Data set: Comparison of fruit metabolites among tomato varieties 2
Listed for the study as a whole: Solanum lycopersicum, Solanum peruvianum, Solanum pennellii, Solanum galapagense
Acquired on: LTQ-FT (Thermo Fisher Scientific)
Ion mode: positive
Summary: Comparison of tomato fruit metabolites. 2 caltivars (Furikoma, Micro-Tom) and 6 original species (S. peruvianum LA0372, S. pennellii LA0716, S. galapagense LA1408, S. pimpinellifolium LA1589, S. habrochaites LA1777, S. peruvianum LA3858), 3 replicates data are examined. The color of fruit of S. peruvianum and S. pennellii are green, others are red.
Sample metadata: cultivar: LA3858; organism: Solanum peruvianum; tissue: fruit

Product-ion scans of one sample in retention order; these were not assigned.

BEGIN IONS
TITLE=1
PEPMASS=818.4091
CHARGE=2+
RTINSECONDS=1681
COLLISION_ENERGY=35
665.9755 20
679.7942 37
680.4161 17
736.2938 37
736.9426 28
777.8223 41
786.6041 100
801.0855 19
1065.4409 19
1164.5057 45
END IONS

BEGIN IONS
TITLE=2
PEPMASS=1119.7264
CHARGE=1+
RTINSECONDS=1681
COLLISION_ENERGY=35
375.1339 54
501.1559 25
780.4207 21
845.2751 20
957.6442 70
967.9719 7
990.1053 100
1054.3712 51
END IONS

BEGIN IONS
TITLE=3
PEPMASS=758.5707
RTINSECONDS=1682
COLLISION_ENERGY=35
281.1962 100
502.6607 88
507.3151 44
553.7274 41
573.4102 43
587.3168 45
596.4345 88
677.5223 41
740.5905 51
745.8487 42
END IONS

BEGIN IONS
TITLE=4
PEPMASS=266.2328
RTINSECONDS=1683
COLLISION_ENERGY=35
149.0460 4
166.0611 8
167.0542 8
174.0208 8
201.9854 54
222.1407 3
237.9234 100
238.9775 3
248.1369 4
249.1264 11
END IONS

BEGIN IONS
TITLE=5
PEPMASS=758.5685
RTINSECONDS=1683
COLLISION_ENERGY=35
266.9187 51
280.9368 100
429.2325 35
502.4490 32
554.1921 100
596.5110 89
611.0715 36
666.9412 52
687.1907 61
746.7117 42
END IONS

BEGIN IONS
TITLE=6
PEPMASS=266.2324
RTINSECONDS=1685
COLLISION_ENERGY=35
165.9400 10
167.0938 8
174.1008 6
202.0617 53
203.1145 5
223.1087 4
238.0043 100
239.1416 4
248.2172 8
249.1385 55
END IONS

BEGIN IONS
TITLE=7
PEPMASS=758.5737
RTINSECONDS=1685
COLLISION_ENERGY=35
281.0996 54
467.5283 46
496.3426 100
502.4255 37
503.0988 43
573.3923 49
601.0339 53
625.1973 48
732.8927 51
740.2175 86
END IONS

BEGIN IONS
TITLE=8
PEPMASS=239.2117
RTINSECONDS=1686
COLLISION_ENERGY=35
125.1219 21
133.0741 76
167.1390 14
168.1540 12
203.1576 43
206.9966 17
211.0538 18
215.8805 23
221.0924 100
228.1300 16
END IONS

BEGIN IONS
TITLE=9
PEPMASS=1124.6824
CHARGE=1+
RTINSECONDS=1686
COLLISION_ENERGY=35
864.6270 3
995.6698 7
1038.6479 4
1062.6096 2
1065.8572 16
1066.5812 100
1067.6367 4
1096.5995 3
1106.0872 2
1106.7444 26
END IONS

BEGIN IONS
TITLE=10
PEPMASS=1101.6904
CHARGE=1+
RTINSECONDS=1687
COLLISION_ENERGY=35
485.3497 10
486.3509 21
608.4016 8
647.2234 15
648.2982 29
665.2390 61
666.2678 100
893.3964 9
1044.2810 30
1084.6173 48
END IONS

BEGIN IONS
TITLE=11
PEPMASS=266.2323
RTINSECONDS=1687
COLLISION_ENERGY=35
138.1339 5
166.0553 10
167.0593 11
174.0932 7
201.9536 64
222.0662 4
237.9256 100
248.2380 6
249.0203 6
257.9529 12
END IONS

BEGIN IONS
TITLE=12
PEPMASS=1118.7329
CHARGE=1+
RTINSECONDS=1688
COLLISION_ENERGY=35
1008.5818 100
END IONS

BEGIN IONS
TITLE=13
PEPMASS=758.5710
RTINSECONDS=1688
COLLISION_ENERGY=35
281.1671 57
478.5674 42
483.0283 28
496.4087 27
502.4494 100
532.2628 39
573.5688 24
575.3801 20
652.2112 61
740.3828 40
END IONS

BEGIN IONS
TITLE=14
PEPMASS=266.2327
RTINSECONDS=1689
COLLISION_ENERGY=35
166.0004 13
167.1020 6
173.9647 6
202.0054 59
222.1670 5
223.1639 5
238.0152 100
248.1528 6
249.1676 7
254.9554 4
END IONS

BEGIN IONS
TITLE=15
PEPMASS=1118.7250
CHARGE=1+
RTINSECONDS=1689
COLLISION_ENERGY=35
353.3770 33
480.3423 100
583.3757 31
681.1672 38
776.3159 86
794.7135 43
1058.6404 45
1094.1224 24
END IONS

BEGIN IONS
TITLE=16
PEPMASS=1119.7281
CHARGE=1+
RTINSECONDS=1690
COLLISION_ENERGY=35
486.0251 16
780.5665 17
781.7630 16
795.3704 87
949.4211 11
956.8075 48
1059.1417 36
1083.5206 100
END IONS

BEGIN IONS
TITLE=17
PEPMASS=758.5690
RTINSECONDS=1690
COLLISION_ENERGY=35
281.0305 42
478.5305 69
502.4081 100
503.2729 59
573.7241 41
596.0992 36
715.6225 32
722.2305 41
740.3193 65
746.6543 67
END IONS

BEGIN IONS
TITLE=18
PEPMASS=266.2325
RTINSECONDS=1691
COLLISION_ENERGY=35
119.1053 7
165.9743 12
167.1100 6
173.9545 13
195.1447 6
202.0135 76
203.0877 6
223.0337 6
238.0348 100
248.2932 4
END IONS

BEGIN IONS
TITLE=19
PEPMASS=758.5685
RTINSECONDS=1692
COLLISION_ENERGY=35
281.1379 63
478.4133 72
494.5358 21
496.3582 19
502.4944 100
545.8420 26
604.4957 22
699.3990 83
721.6636 25
739.8449 56
END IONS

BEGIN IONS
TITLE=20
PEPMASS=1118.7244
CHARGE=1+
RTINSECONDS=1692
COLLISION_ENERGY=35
665.1165 51
683.1826 24
1020.0635 35
1055.1564 24
1085.9977 50
1100.7025 100
END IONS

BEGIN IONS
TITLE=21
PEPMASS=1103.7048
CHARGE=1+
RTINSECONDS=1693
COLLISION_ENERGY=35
486.3703 21
487.4010 15
648.2811 18
649.2397 10
665.1802 22
666.2726 100
667.3595 65
972.4110 12
1045.2771 31
1085.5344 49
END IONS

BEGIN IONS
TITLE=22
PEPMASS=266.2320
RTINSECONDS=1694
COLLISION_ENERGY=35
138.1081 2
149.0765 3
166.1394 10
167.0261 9
173.9800 8
202.0158 42
203.1291 3
238.0228 100
249.1635 9
257.8295 9
END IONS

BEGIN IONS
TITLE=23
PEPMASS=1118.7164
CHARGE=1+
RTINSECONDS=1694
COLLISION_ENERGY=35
601.1645 17
956.3733 100
960.6674 49
1061.6198 45
1088.6062 20
END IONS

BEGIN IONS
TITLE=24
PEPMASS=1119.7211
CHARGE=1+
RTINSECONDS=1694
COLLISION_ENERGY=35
592.3804 29
957.3193 100
1087.0441 44
END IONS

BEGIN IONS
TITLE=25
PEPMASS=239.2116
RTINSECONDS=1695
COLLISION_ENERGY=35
97.0251 23
133.0924 49
197.2152 47
201.8572 13
202.9977 28
204.0263 21
208.1865 16
221.2155 100
222.2407 21
225.1311 17
END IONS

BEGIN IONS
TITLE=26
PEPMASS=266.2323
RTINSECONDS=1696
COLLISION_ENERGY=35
138.0255 4
166.0623 6
167.1067 5
174.1206 4
201.9255 57
222.1356 7
238.0679 100
248.1647 3
249.1867 14
257.7320 8
END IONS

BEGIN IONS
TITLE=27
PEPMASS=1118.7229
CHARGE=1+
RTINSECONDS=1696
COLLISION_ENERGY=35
399.0068 55
666.1000 25
795.1866 19
956.7150 21
1029.1941 21
1043.4602 100
1098.1458 50
END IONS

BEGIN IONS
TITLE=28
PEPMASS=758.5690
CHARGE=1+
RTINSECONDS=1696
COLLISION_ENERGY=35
266.9413 41
478.5015 42
502.1937 44
573.2585 41
593.2112 46
603.1160 100
629.0931 49
656.0200 88
660.4000 38
740.0071 73
END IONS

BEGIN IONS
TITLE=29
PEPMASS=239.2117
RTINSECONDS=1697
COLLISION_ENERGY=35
133.0586 45
176.8960 19
183.0548 10
193.1794 21
195.1379 13
204.0265 12
211.1560 19
219.1874 26
221.1435 100
222.2479 20
END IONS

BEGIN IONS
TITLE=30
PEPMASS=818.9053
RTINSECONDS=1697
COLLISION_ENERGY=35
665.9188 15
679.7687 26
680.5138 24
736.5491 70
744.5411 18
777.7692 29
778.3983 22
786.5970 100
787.4641 10
800.9634 17
END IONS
